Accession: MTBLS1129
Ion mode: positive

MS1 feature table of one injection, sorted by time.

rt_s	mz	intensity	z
45	126.990	3.4e3	-
46	128.951	1.9e4	-
46	118.122	5.7e3	-
47	218.151	6.8e3	-
47	139.986	4.7e3	-
47	257.975	3.7e3	-
47	279.092	5.8e3	-
47	182.985	3.6e3	-
48	206.048	1.1e4	-
48	218.977	4.7e3	-
49	347.034	7.0e3	-
49	180.541	4.0e3	-
50	181.025	7.5e3	-
50	196.986	6.4e3	-
50	171.534	2.1e4	1
50	203.007	1.6e4	-
50	364.064	8.3e3	-
50	330.035	7.9e3	1
50	192.008	7.8e3	-
50	380.996	6.7e3	1
51	162.528	1.5e4	2
51	313.051	1.3e4	1
51	269.160	1.0e4	1
51	264.051	8.5e3	2
51	347.038	7.9e3	-
51	210.019	6.9e3	-
51	405.057	3.8e3	2
51	346.018	8.7e3	-
51	412.981	4.5e3	-
51	297.107	4.5e3	-
51	424.102	4.3e3	-
51	573.100	3.7e3	1
51	464.095	9.2e3	1
51	301.075	3.5e3	-
52	283.024	1.1e4	-
52	204.061	1.2e4	-
52	118.065	9.6e3	-
52	121.064	8.5e3	-
52	401.101	6.9e3	-
52	220.026	5.4e3	-
52	241.156	4.4e3	1
52	317.998	8.1e3	1
52	349.986	3.8e3	-
53	159.026	8.2e3	-
54	170.012	4.1e3	-
54	180.516	6.8e3	-
55	322.076	1.2e4	-
55	360.023	1.0e4	-
55	378.033	4.2e3	-
55	132.101	2.4e4	1
55	344.057	1.1e4	-
55	279.092	7.8e3	-
55	189.521	7.3e3	2
55	304.067	4.8e3	-
56	86.096	2.2e4	1
56	279.096	8.0e3	-
56	234.065	3.4e3	-
57	248.149	6.8e3	-
57	215.092	7.5e3	-
57	231.907	3.7e3	-
57	255.010	3.2e3	-
58	218.151	6.2e3	-
58	272.933	3.3e3	-
58	118.122	5.2e3	-
58	139.985	4.4e3	-
58	220.023	4.1e3	-
58	236.995	3.8e3	-
58	126.989	3.3e3	-
58	255.945	6.1e3	-
59	176.037	1.1e4	-
59	275.569	4.0e3	-
60	268.020	4.2e3	-
60	347.149	1.5e4	1
60	432.238	1.5e4	1
60	319.152	1.2e4	-
60	399.111	8.5e3	1
60	300.006	7.4e3	1
60	364.138	6.2e3	-
60	360.181	4.2e3	-
60	403.106	3.3e3	-
61	301.143	1.6e4	1
61	470.184	9.2e3	1
61	233.043	7.8e3	-
61	200.076	7.2e3	-
61	275.090	6.2e3	-
61	454.217	3.6e3	-
61	286.030	3.6e3	-
61	88.952	2.6e4	-
61	276.068	1.6e4	-
61	198.939	1.5e4	-
61	77.038	1.5e4	-
61	88.022	1.3e4	-
61	231.909	9.6e3	-
61	151.035	8.5e3	-
61	91.053	7.9e3	-
61	280.095	6.6e3	-
61	432.552	3.9e3	-
61	216.949	3.8e3	-
62	652.109	5.8e3	1
62	673.082	3.4e3	-
62	170.065	1.3e4	2
62	635.135	9.8e3	1
62	136.062	8.0e3	-
63	651.106	2.3e4	-
63	267.056	5.0e3	-
63	193.068	5.0e3	2
63	353.019	5.7e3	2
63	267.059	5.2e3	-
63	327.056	1.8e4	2
63	318.068	1.6e4	2
63	337.041	1.4e4	2
63	130.049	1.3e4	-
63	355.073	1.3e4	-
63	538.126	8.1e3	1
63	217.707	7.3e3	-
63	334.042	6.6e3	2
63	338.041	4.8e3	2
63	394.013	4.6e3	2
63	269.566	4.6e3	1
63	412.987	4.4e3	2
63	230.355	3.3e3	3
63	298.570	1.2e4	2
63	275.566	9.0e3	-
63	319.067	5.8e3	2
63	409.083	4.1e3	1
63	241.153	4.1e3	-
64	412.992	4.7e3	1
64	357.076	3.4e3	-
64	353.014	6.2e3	-
65	241.156	4.7e3	-
65	241.976	3.4e3	-
65	255.010	3.3e3	-
65	127.049	8.2e3	-
65	211.001	3.4e3	-
66	130.966	1.4e4	-
66	189.007	4.5e3	-
67	375.223	4.2e3	1
68	165.046	7.5e3	-
68	331.039	1.1e4	1
68	272.933	3.3e3	-
69	265.086	7.2e3	1
69	257.979	5.7e3	-
70	311.124	6.3e3	-
70	255.010	3.5e3	-
71	251.065	4.9e3	-
71	276.143	3.9e3	-
71	272.936	4.1e3	-
71	241.156	4.0e3	-
72	298.044	8.0e3	-
73	298.041	7.7e3	-
73	185.022	6.0e3	-
73	218.974	4.3e3	-
73	154.990	6.0e3	-
73	291.102	4.5e3	-
74	139.986	5.2e3	-
74	218.977	4.6e3	-
75	257.979	6.1e3	-
75	101.949	3.2e3	-
76	268.103	2.3e4	1
76	290.087	7.0e3	-
76	220.023	5.8e3	-
76	202.014	3.7e3	-
76	136.062	1.7e4	-
76	255.006	3.6e3	-
77	255.944	8.3e3	-
77	156.041	6.2e3	-
78	223.032	5.0e3	2
78	205.022	4.4e3	-
78	272.936	4.4e3	-
78	272.933	4.6e3	-
78	255.010	3.4e3	-
79	126.989	4.2e3	-
79	182.985	4.0e3	-
79	218.974	4.7e3	-
79	129.978	3.5e3	-
80	159.968	9.9e3	-
80	130.015	3.5e3	-
81	185.113	5.6e3	-
81	231.904	5.0e3	-
82	218.151	1.1e4	-
82	255.945	8.1e3	-
82	257.975	6.8e3	-
82	272.936	4.8e3	-
83	239.101	9.0e3	-
83	185.023	5.8e3	-
83	136.074	4.7e3	-
83	145.002	3.6e3	-
83	255.010	3.4e3	-
84	307.906	3.2e3	-
84	257.979	6.4e3	-
84	231.907	5.2e3	-
84	111.009	4.4e3	-
84	126.992	3.8e3	-
88	322.054	3.7e3	-
88	306.081	1.4e4	-
88	423.015	4.3e3	-
89	284.099	1.8e4	1
89	574.161	1.7e4	1
89	372.052	4.2e3	-
89	639.111	4.1e3	1
89	368.052	3.4e3	-
89	412.077	1.2e4	-
89	370.030	1.0e4	-
89	429.067	1.0e4	1
89	482.998	8.3e3	-
89	205.021	8.2e3	-
89	156.020	6.4e3	-
89	135.029	5.8e3	-
89	369.012	5.6e3	-
89	464.076	4.6e3	2
89	429.608	4.0e3	-
89	396.099	3.8e3	-
89	371.051	2.6e4	1
89	638.110	1.9e4	1
89	621.119	1.5e4	1
89	137.320	1.4e4	-
89	269.086	1.3e4	1
89	154.020	1.1e4	-
89	559.580	9.6e3	-
89	237.989	9.5e3	-
89	337.062	8.9e3	1
89	216.017	7.1e3	-
89	556.142	6.3e3	2
89	357.036	4.6e3	-
89	311.031	4.0e3	1
89	411.056	3.6e3	-
89	518.001	3.3e3	-
90	119.035	2.4e4	-
90	422.102	1.9e4	2
90	193.003	1.5e4	-
90	388.041	8.8e3	1
90	673.086	4.8e3	1
90	356.079	4.4e3	2
90	355.069	3.8e3	-
90	490.060	3.4e3	2
90	222.040	1.1e4	2
90	229.152	7.4e3	-
90	234.028	5.0e3	-
90	413.087	4.0e3	-
90	239.006	3.7e3	-
90	405.001	3.5e3	1
90	414.112	3.3e3	-
90	499.990	4.0e3	-
90	174.993	3.3e3	-
91	159.027	2.2e4	-
91	140.999	1.8e4	-
91	285.102	1.5e4	-
91	77.038	1.3e4	-
91	163.027	1.2e4	-
91	88.022	1.2e4	-
91	280.125	1.2e4	-
91	318.879	1.1e4	-
91	100.111	9.9e3	-
91	375.195	8.8e3	-
91	350.833	8.4e3	-
91	288.063	7.9e3	-
91	220.874	7.6e3	-
91	382.072	5.9e3	-
91	317.058	4.3e3	-
91	467.025	4.2e3	-
91	601.097	3.7e3	-
91	132.902	3.3e3	-
92	218.977	3.8e3	-
94	218.974	4.5e3	-
94	255.942	7.2e3	-
95	239.966	3.5e3	-
96	126.989	4.1e3	-
96	257.975	6.1e3	-
97	236.999	4.0e3	-
98	158.961	6.6e3	-
98	325.915	3.3e3	-
98	272.936	4.4e3	-
98	218.977	4.3e3	-
98	257.979	6.1e3	-
99	289.927	3.7e3	-
99	112.006	4.5e3	-
100	274.968	3.3e3	-
100	173.078	1.1e4	-
101	357.076	3.7e3	-
101	307.905	3.4e3	-
102	255.942	7.6e3	-
102	185.559	3.9e3	-
103	128.019	2.2e4	-
103	203.034	9.9e3	-
103	290.086	1.8e4	-
103	306.060	1.1e4	-
103	290.945	9.5e3	-
103	273.955	1.3e4	-
103	220.023	7.7e3	-
103	257.975	7.0e3	-
103	118.122	9.2e3	-
103	79.018	7.6e3	-
104	187.055	6.5e3	1
104	162.007	4.6e3	-
104	126.992	3.7e3	-
104	130.015	4.2e3	-
105	274.965	3.8e3	-
105	160.986	1.5e4	-
106	293.071	5.0e3	1
106	334.027	4.3e3	2
106	134.116	1.2e4	1
106	112.049	4.7e3	-
107	159.027	2.6e4	-
107	276.075	1.1e4	1
107	174.999	4.8e3	-
107	543.155	4.5e3	1
107	337.044	4.1e3	1
107	239.966	3.5e3	-
107	220.999	1.1e4	-
107	292.050	5.0e3	-
107	175.003	4.3e3	-
107	119.034	3.2e3	-
108	453.122	5.3e3	-
108	253.118	3.5e3	-
108	350.659	8.6e3	-
108	431.139	5.1e3	-
109	101.949	3.3e3	-
109	218.151	7.1e3	-
109	112.006	3.6e3	-
109	297.106	1.9e4	-
109	272.933	4.8e3	-
109	202.013	4.5e3	-
109	412.254	4.0e3	-
110	185.022	7.4e3	-
110	290.945	6.8e3	-
110	169.045	3.7e3	-
110	255.945	9.3e3	-
110	218.977	4.3e3	-
110	319.634	9.9e3	2
110	167.011	9.4e3	-
110	616.282	6.0e3	1
110	192.066	5.5e3	-
110	638.262	4.4e3	-
110	126.989	3.9e3	-
110	195.964	3.7e3	-
110	209.090	3.5e3	-
110	146.059	3.3e3	-
111	594.295	1.2e4	1
111	145.002	3.6e3	-
111	321.110	6.9e3	2
111	603.262	6.0e3	1
111	350.724	4.3e3	-
111	351.162	4.1e3	-
112	668.030	1.1e4	-
112	652.057	4.5e3	-
112	374.008	4.1e3	-
112	112.050	2.5e4	-
112	542.067	2.5e4	1
112	327.058	2.2e4	2
112	653.110	1.8e4	-
112	136.062	1.7e4	-
112	334.519	1.3e4	-
112	388.006	1.2e4	-
112	338.049	8.1e3	-
112	397.012	6.3e3	2
112	263.354	6.0e3	-
112	346.537	6.0e3	-
112	355.539	5.8e3	-
112	383.009	4.9e3	-
112	280.674	4.5e3	-
112	247.163	4.1e3	-
113	518.056	5.0e3	-
113	124.086	4.2e3	-
113	354.030	1.6e4	2
113	669.104	1.3e4	-
113	153.040	1.2e4	-
113	251.519	6.6e3	-
113	252.071	6.0e3	-
113	556.005	5.7e3	-
113	335.056	4.9e3	-
113	454.180	3.6e3	-
113	363.034	3.5e3	-
113	479.581	2.3e4	2
113	498.554	1.3e4	2
113	502.028	6.3e3	-
113	462.004	4.4e3	2
114	310.175	1.4e4	1
114	517.525	4.0e3	-
114	738.373	3.7e3	-
114	487.576	3.6e3	2
114	263.068	1.4e4	-
114	269.116	1.2e4	-
114	487.041	6.5e3	-
114	468.068	4.8e3	2
114	254.161	4.7e3	-
114	346.529	4.3e3	-
114	486.285	3.9e3	2
114	267.029	1.4e4	-
114	654.094	1.2e4	1
114	251.107	1.0e4	-
114	692.045	3.7e3	-
114	107.048	3.6e3	-
114	294.144	3.4e3	-
114	91.054	2.5e4	1
114	119.071	2.1e4	-
114	131.049	1.5e4	-
114	93.069	1.4e4	-
114	204.032	1.1e4	-
114	77.038	1.1e4	-
114	572.135	1.1e4	-
